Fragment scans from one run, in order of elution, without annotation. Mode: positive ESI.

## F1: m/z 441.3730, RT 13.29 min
strong (>30%): 441.3732
medium (5-30%): 95.0836 119.0860 123.0391 125.1325 137.1283 149.0940 165.0894 173.1337 175.1405 177.1309 177.1620 203.1778 227.1776 233.1872 235.1666 287.2354 289.2167

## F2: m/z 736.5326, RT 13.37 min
strong (>30%): 736.5344
medium (5-30%): 184.0699 592.4327 593.4432 610.4469 717.5185
weak (<5%): 159.1220 165.0918 179.1061 219.1561 251.1239 593.3775 594.4565 611.4492 676.5750 717.4138 718.5167 733.5281

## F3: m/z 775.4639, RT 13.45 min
strong (>30%): 307.2259 335.2574 469.2806 497.3113 771.4864 772.5010
medium (5-30%): 121.1004 135.1138 304.1271 308.2332 311.0844 333.1580 335.1522 336.2628 382.1618 470.2833 479.1909 773.5056

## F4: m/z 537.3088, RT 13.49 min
strong (>30%): 256.2628 283.2597 284.2935 311.2934 537.3087
medium (5-30%): 262.2550 274.2741 282.2771 535.2663
weak (<5%): 102.0871 195.1000 256.1951 263.2544 280.2665 283.2205 302.3033 309.2821

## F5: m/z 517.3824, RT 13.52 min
strong (>30%): 517.3830
medium (5-30%): 136.1116 291.0821 347.1385 403.1971 404.1998
weak (<5%): 155.0092 170.9945 197.0354 262.2510 291.0540 370.3412 457.3671 515.3470

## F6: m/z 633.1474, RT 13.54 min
strong (>30%): 633.1489
medium (5-30%): 225.0505 287.0083 300.0608 301.0582 356.0689 357.0719 358.0730
weak (<5%): 107.0866 165.0897 183.1368 209.0770 223.0628 224.0620 286.0215 299.0606 355.0716 361.0266

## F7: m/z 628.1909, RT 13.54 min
strong (>30%): 223.0647 225.0429 285.0100 299.0610 355.0710 356.0708 359.0270
medium (5-30%): 224.0641 226.0410 266.9973 281.0519 286.0091 287.0048 300.0646 341.0180 357.0644 360.0249 371.1051

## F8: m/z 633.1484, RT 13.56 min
strong (>30%): 633.1500
medium (5-30%): 223.0635 225.0505 285.0097 287.0080 299.0606 301.0610 355.0696 356.0742 357.0684
weak (<5%): 224.0627 227.0434 267.0007 286.0088 300.0599 358.0713 359.0325 361.0280

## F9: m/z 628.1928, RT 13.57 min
strong (>30%): 223.0630 225.0428 285.0084 299.0617 355.0691
medium (5-30%): 167.0557 224.0646 266.9991 281.0522 286.0105 300.0639 301.0608 341.0192 356.0700 357.0671 359.0289 371.0999 429.0871

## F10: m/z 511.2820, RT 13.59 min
strong (>30%): 142.9378 256.2606
medium (5-30%): 223.1020 257.2668 270.0774 283.2627 311.2851
weak (<5%): 102.0963 145.1084 284.2830

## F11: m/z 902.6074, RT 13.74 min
strong (>30%): 492.3126 493.3152
medium (5-30%): 339.2690 357.2820 494.3157 510.3213
weak (<5%): 490.2928 866.5950 884.6165 902.6086

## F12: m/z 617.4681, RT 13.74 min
strong (>30%): 477.9891 540.0030
medium (5-30%): 121.1015 204.9696 212.9167 318.2040 332.9375 333.9543 335.2170 336.2233 337.2321 339.2548 393.9806 457.9841 476.0063 558.0201 615.4108 615.4477

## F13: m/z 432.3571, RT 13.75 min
strong (>30%): 191.1066
medium (5-30%): 135.0803 151.0751 152.0817 164.0838 189.0904 192.1107
weak (<5%): 173.0942 176.0845 177.0912

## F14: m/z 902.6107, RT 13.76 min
strong (>30%): 492.3101 493.3133
medium (5-30%): 339.2665 357.2824
weak (<5%): 494.3174 510.3212 884.6055

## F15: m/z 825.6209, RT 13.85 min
strong (>30%): 397.3088
medium (5-30%): 357.2909 398.3096
weak (<5%): 184.0747 358.2811

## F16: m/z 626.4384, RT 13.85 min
strong (>30%): 623.0342 624.0325
medium (5-30%): 541.0127 542.0131 608.4338
weak (<5%): 456.9936 478.9916 540.0030

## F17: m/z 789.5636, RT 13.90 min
strong (>30%): 789.5638
medium (5-30%): 184.0731 397.2678 415.2816
weak (<5%): 185.0697 323.1385 357.2813 358.2830 359.2898 376.3004 398.2680 399.2733 416.2881 787.6074

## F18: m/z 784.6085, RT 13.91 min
strong (>30%): 184.0737 357.2789 358.2846
medium (5-30%): 181.0827 185.0755 339.2715
weak (<5%): 359.2853

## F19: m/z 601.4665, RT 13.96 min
strong (>30%): 601.4640
medium (5-30%): 197.0873 251.0859 265.1014 295.1064 335.1753 357.2787 599.4643
weak (<5%): 213.1084 280.2750 429.2758 478.3650

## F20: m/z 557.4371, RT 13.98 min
strong (>30%): 557.4370
medium (5-30%): 109.1034 181.0834 184.0691
weak (<5%): 119.0858 121.0682 171.1102 179.1307 183.1165 195.0990 197.0766 210.1455 253.0971 311.1499 555.3974

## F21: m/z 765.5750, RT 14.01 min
strong (>30%): 357.2791
medium (5-30%): 339.2670 355.2625 358.2820 373.2761
weak (<5%): 215.1807

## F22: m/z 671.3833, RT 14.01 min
strong (>30%): 308.2931
medium (5-30%): 286.0292 309.2949 318.0495 346.0879 364.0959 669.4684 671.3848
weak (<5%): 320.0523

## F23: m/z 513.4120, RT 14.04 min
strong (>30%): 256.2668 513.4111
medium (5-30%): 123.0433 142.9372 171.0953 197.0781 228.2334 257.2710 274.2786 283.2643 284.2644 299.1146

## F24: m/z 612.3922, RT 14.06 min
strong (>30%): 182.0488 250.1122 612.3951
medium (5-30%): 134.0436 162.9049 183.0486 194.0500 196.0646 496.3125 544.3271 545.3332 556.3292 557.3321
weak (<5%): 164.9174 514.3189

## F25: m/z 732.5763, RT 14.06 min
strong (>30%): 184.0727 339.2668 414.3015
medium (5-30%): 147.1200 149.1279 158.0834 185.0779 201.1641 203.1805 211.1454 215.1799 229.1583 321.2582 340.2753 357.2784 358.2831 415.3031 713.4918

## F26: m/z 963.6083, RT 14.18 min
strong (>30%): 963.6061
medium (5-30%): 683.3559 684.3676
weak (<5%): 107.0833 213.0402

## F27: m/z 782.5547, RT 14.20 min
strong (>30%): 184.0727 464.2830
medium (5-30%): 126.0240 146.9820 175.1435 185.0760 229.1585 243.2086 337.2733 339.2720 362.3080 465.2858
weak (<5%): 215.1815 274.1107 329.1657 338.2751 597.4732 782.5491

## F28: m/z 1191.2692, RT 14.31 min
strong (>30%): 335.2553 497.3127 498.3132
medium (5-30%): 261.2202 333.1621 335.1473 336.2639 337.1581 409.1880 497.2551 499.3280 571.2411 803.4867 804.0013 831.4437 832.4559 833.4521 834.4683

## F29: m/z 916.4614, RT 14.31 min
strong (>30%): 329.1547 402.1857 403.1879
medium (5-30%): 229.9868 276.0837 328.1488 329.1091 342.1307 400.1843 404.1821 419.1872 430.1835 490.2020 516.2126 564.2359 797.5048 824.4507 914.5404

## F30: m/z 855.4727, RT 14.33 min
strong (>30%): 797.5150 798.5212
medium (5-30%): 497.3042 519.2966 799.5060 853.5928
weak (<5%): 160.9897 295.1509

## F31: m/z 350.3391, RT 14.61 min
strong (>30%): 350.3396
medium (5-30%): 95.0860 140.1083 153.0207

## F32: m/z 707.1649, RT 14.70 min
strong (>30%): 707.1652
medium (5-30%): 184.0739 223.0614 225.0457 285.0090 299.0617 300.0608 355.0688 356.0662 357.0698 359.0246 361.0280 373.1037 495.2636 534.5244
weak (<5%): 224.0672 358.0625 360.0264

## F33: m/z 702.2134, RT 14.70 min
strong (>30%): 223.0638 285.0092 299.0613 355.0693 359.0264
medium (5-30%): 184.0727 224.0653 225.0433 266.9988 281.0538 300.0627 341.0190 356.0706 357.0684 360.0276 361.0247 371.1056 429.0880

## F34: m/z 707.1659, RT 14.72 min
strong (>30%): 707.1684
medium (5-30%): 223.0653 299.0597 301.0603 355.0695 356.0710 357.0654 361.0253
weak (<5%): 184.0749 224.0652 225.0543 285.0105 287.0097 300.0650 358.0659 359.0339 373.0987 431.0827

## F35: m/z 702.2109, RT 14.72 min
strong (>30%): 223.0631 285.0092 299.0618 355.0693 356.0701 359.0287
medium (5-30%): 149.0446 167.0566 224.0644 225.0434 281.0493 286.0084 300.0619 341.0172 357.0664 360.0300 371.0999 429.0898

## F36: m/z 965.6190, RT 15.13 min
strong (>30%): 965.6173
medium (5-30%): 681.3426
weak (<5%): 253.1018 306.2068 662.1973 689.4286

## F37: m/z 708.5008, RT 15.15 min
strong (>30%): 495.2656 551.3253 597.4835 598.4896 607.3893
medium (5-30%): 95.0833 111.0778 121.0995 261.2183 263.2427 337.2750 439.2040 496.2693 552.3304 599.4842 608.3947 663.4502 664.4644

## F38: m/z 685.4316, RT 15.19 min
strong (>30%): 685.4346
weak (<5%): 553.3333

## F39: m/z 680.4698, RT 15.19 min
strong (>30%): 495.2661 496.2701 551.3278 607.3915
medium (5-30%): 189.1650 267.1187 405.3474 439.2046 440.2073 497.2695 552.3306 553.3282 608.3856 609.4068 663.4565 664.4543 678.5081
weak (<5%): 677.4572

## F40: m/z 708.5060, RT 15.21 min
strong (>30%): 495.2659 551.3277 552.3339 597.4885 607.3904 608.3939 663.4534
medium (5-30%): 135.1178 261.2242 335.2616 337.2720 439.2042 496.2686 497.2750 553.3376 598.4909 609.3936 664.4586

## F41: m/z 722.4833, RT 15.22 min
strong (>30%): 495.2672 551.3252 685.4346
medium (5-30%): 439.2025 496.2653 552.3322 607.3932 608.3923 663.4524 664.4568
weak (<5%): 553.3320

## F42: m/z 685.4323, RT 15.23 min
strong (>30%): 685.4342

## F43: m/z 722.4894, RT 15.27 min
strong (>30%): 495.2645 551.3284 607.3911 685.4355
medium (5-30%): 439.2027 496.2682 552.3325 608.3957 663.4519 664.4508

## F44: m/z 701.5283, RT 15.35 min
strong (>30%): 401.2648 701.5311
medium (5-30%): 184.0722 323.2577 401.2119 402.2698 495.2662 698.5371 699.5391

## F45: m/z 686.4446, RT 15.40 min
strong (>30%): 685.4346 686.4384

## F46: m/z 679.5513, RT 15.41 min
strong (>30%): 495.2667 496.2678 551.3271 552.3311 607.3916 663.4527
medium (5-30%): 301.2523 357.2754 358.2793 383.1420 439.1992 553.3453 608.3909 664.4572 677.5085
weak (<5%): 319.2635 440.2076 495.1831

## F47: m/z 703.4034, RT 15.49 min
strong (>30%): 671.3802 672.3831 703.3999
medium (5-30%): 184.0762 228.1467 321.2417 401.2616 402.2581 483.2233 497.2820 645.3666 646.3757 647.4267 673.3880 689.4062 700.5170 701.4235 701.5355

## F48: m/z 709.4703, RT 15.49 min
strong (>30%): 495.2643 496.2689 551.3303 552.3331 597.4874 607.3893 663.4516
medium (5-30%): 109.1006 261.2203 263.2383 439.1985 440.2081 553.3314 598.4941 599.4946 608.3951 609.3952 664.4563

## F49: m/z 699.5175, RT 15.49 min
strong (>30%): 321.2423 401.2639 671.3825 699.5148
medium (5-30%): 228.1462 323.2520 402.2650 415.2552 497.2881 513.2406 570.3091 593.3365 597.4849 625.3657 645.3729 647.4128 696.5273 697.5323

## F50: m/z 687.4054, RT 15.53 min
strong (>30%): 685.4341

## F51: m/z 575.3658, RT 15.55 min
strong (>30%): 209.0526 334.2389 475.3520
medium (5-30%): 124.0084 151.1458 210.0435 210.0612 242.2479 250.0791 352.2476 353.2542 476.3565 558.4523 572.0120
weak (<5%): 144.9819 252.2642 335.1648 476.3148

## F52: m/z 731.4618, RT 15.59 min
strong (>30%): 134.9807 597.4921 619.4646 620.4705 686.4382 687.4421 688.4471 731.4601
medium (5-30%): 95.0846 135.1137 263.2391 451.2270 453.2513 598.4801 599.5029 621.4808 689.4552 729.5962

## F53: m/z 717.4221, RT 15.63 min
strong (>30%): 497.2801 669.4016 670.4094 702.4022 703.4027
medium (5-30%): 402.2910 414.2946 416.3100 481.2484 498.2775 514.2464 655.3843 671.4075 687.4108 688.4279 704.4100 715.5632 717.4205

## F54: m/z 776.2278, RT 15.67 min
strong (>30%): 223.0652 285.0101 299.0628 355.0700 356.0716 359.0304
medium (5-30%): 149.0444 167.0547 225.0449 267.0031 281.0480 300.0653 301.0602 357.0719 360.0317 371.0985 429.0902 702.4113

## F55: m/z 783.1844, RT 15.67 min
strong (>30%): 781.1893 783.1850
medium (5-30%): 184.0717 357.0679 702.4130
weak (<5%): 124.0881 223.0639 287.0077 301.0666 360.0672

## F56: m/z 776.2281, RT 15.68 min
strong (>30%): 299.0608 355.0692 359.0270
medium (5-30%): 167.0549 223.0639 225.0429 266.9980 281.0489 285.0110 297.0810 300.0619 341.0183 356.0710 357.0669 360.0295 371.0992 429.0883 430.0896

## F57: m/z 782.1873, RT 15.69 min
strong (>30%): 782.1873
medium (5-30%): 184.0740 223.0636 301.0587 355.0673 356.0732 357.0692 358.0677 360.0268 361.0277
weak (<5%): 225.0602 285.0043 286.0153 299.0640 359.0292 362.0246 373.0956 432.0927

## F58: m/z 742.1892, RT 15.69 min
strong (>30%): 149.0449 167.0567 239.0957 281.0533 299.0629 359.0268
medium (5-30%): 225.0428 300.0639 301.0584 341.0190 344.9736 355.0697 360.0339 415.0369 591.3712 647.4182 739.5521 740.5508

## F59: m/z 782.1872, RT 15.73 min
strong (>30%): 782.1919
medium (5-30%): 146.9797 184.0751 223.0569 285.0105 300.0604 301.0632 355.0706 356.0692 357.0671 358.0677 361.0246 780.5345
weak (<5%): 299.0592 360.0289 373.0928 432.0898 779.5509

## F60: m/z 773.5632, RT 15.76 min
strong (>30%): 355.0678 773.5674
medium (5-30%): 223.0589 266.9986 281.0517 285.0030 299.0628 341.0206 359.0274 371.0994 415.2780 429.0925 598.5227 703.3938
weak (<5%): 149.0429 233.1728 356.0736 685.6041

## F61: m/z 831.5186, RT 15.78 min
strong (>30%): 795.5550 796.5575
medium (5-30%): 389.2473 437.2623 438.2617 573.5351 685.4301 774.5574 795.4564 797.5652 798.5695 831.5140
weak (<5%): 437.1735

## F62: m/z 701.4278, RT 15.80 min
strong (>30%): 701.4307
weak (<5%): 134.9819 135.1225 179.0947 198.0798 255.1508 483.2196 495.2702 574.4702 671.3859 672.3627 699.5151

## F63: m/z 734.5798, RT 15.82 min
strong (>30%): 357.2783
medium (5-30%): 109.0952 121.1021 134.9810 163.1460 189.1608 195.1376 221.1551 249.1829 339.2652 341.2847 358.2796 359.2903 597.4900 619.4677 620.4706 621.4841 732.4702

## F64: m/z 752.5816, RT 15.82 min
strong (>30%): 357.2794
medium (5-30%): 149.1332 177.1645 247.1681 301.2137 323.1895 325.2008 339.2652 355.2629 358.2783 359.2916 451.2206 473.2043 475.2142 627.4572
weak (<5%): 249.1825 321.2536 711.3839

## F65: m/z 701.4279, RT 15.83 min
strong (>30%): 701.4296
weak (<5%): 643.5487 699.5162

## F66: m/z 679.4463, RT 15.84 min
strong (>30%): 377.2656 493.2517 495.2643 549.3115 550.3129 551.3280 605.3729 661.4390 677.5307
medium (5-30%): 378.2693 437.1876 439.2000 494.2569 606.3783 607.3884 662.4368 663.4413 679.4471

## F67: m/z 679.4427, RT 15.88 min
strong (>30%): 377.2631 439.1998 493.2509 495.2686 511.2587 512.2628 549.3143 551.3287 567.3232 605.3735 623.3917
medium (5-30%): 401.2639 437.1935 496.2640 568.3329 624.3930 661.4429 677.5336

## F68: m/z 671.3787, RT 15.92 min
strong (>30%): 671.3821
medium (5-30%): 414.3014
weak (<5%): 123.0390 127.0391 159.1266 193.0799 215.1815 221.1137 251.1211 311.2738 321.2493 339.2544 353.1371 374.2911 526.4414

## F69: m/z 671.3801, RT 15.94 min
strong (>30%): 671.3826
weak (<5%): 133.0911 135.1176 149.1338 163.0741 191.1472 201.1659 221.1151 229.1954 236.1526 252.1579 295.1635 295.2644 321.2540 339.2694 377.2695 414.2998 669.2939

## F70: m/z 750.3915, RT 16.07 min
strong (>30%): 148.9978 709.3797 711.3829
medium (5-30%): 453.2344 467.2628 473.2003 599.4968 600.5056 621.4755 622.4926 710.3862 712.3782 747.4961 748.5036 750.4013
weak (<5%): 151.1339 211.1245 323.1994

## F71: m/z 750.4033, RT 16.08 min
strong (>30%): 148.9972 709.3793 710.3842 711.3763
medium (5-30%): 467.2511 475.2239 599.5054 621.4938 622.4852 712.3846 747.4819 748.5084
weak (<5%): 211.0921 600.5064

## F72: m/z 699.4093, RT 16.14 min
strong (>30%): 699.4142
medium (5-30%): 697.5350
weak (<5%): 137.0426 155.0650 323.1524 335.1732 337.1030 401.2515 414.2970 415.3094 696.5682

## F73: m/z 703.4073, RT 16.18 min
strong (>30%): 671.3818 672.3854 700.4191 701.4281
medium (5-30%): 293.0930 481.2536 483.2260 484.2293 573.4774 645.3723 673.3845 685.4097 699.4124 703.4016
weak (<5%): 228.1457 646.3671 647.3427 655.3568

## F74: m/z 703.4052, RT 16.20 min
strong (>30%): 671.3812 672.3870
medium (5-30%): 483.2265 645.3660 646.3754 673.3925 685.3975 700.4036 701.4301 703.4139
weak (<5%): 686.3929

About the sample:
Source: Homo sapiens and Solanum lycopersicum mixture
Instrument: maXis
Preparation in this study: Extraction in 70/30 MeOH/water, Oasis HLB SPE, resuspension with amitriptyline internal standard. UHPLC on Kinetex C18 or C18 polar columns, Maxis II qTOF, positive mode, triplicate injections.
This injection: extract: 70/30 methanol/water, SPE Oasis HLB; material: mixture of human serum (NIST SRM 1950), human fecal extracts and tomato seedling extract; serum percent: 20
Dataset: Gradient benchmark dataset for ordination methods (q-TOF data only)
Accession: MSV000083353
